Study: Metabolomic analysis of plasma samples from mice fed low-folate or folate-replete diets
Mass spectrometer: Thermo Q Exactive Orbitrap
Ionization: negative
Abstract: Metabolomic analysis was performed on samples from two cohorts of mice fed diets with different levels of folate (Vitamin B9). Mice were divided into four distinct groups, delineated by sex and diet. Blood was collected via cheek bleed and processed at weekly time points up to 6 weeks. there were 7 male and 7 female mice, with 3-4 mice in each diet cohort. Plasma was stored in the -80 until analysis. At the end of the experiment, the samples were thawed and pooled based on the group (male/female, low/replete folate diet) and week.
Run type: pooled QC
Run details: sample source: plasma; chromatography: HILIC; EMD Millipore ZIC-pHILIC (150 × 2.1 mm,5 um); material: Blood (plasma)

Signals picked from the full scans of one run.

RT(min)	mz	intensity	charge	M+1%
2.85	98.956	3.1e4	-	-
2.87	219.172	3.5e4	-	-
2.89	109.030	5.6e4	-	-
2.89	141.003	2.4e4	-	-
2.89	233.104	2.3e4	-	-
2.91	246.992	2.7e5	-	-
2.91	194.050	3.2e4	-	-
2.93	134.062	3.2e4	-	-
2.93	183.034	3.1e4	-	-
2.93	215.998	2.7e4	-	-
2.95	279.996	1.6e5	-	-
2.95	249.089	4.7e4	-	-
2.95	400.099	2.6e4	-	-
2.95	241.956	2.4e4	-	-
2.95	341.126	2.3e4	-	-
2.97	201.114	6.7e4	-	-
2.97	188.093	6.1e4	-	-
2.97	247.996	2.8e4	-	-
2.97	364.021	2.6e4	-	-
2.97	342.114	2.3e4	-	-
2.99	190.055	2.6e5	1	10
2.99	125.036	2.0e5	-	-
2.99	216.125	1.4e5	-	-
2.99	428.113	1.0e5	-	-
2.99	121.041	7.0e4	-	-
2.99	98.949	5.8e4	-	-
2.99	214.109	4.8e4	-	-
2.99	246.135	4.3e4	-	-
2.99	418.124	3.3e4	-	-
2.99	275.096	2.3e4	-	-
3.01	244.029	7.9e4	-	-
3.01	398.102	7.1e4	1	26
3.01	241.083	3.1e4	-	-
3.03	337.040	9.9e4	-	-
3.03	238.970	5.8e4	-	-
3.05	417.120	1.3e5	-	-
3.05	188.036	1.1e5	-	-
3.05	352.017	3.1e4	-	-
3.07	144.046	9.1e4	-	-
3.07	430.110	3.2e4	-	-
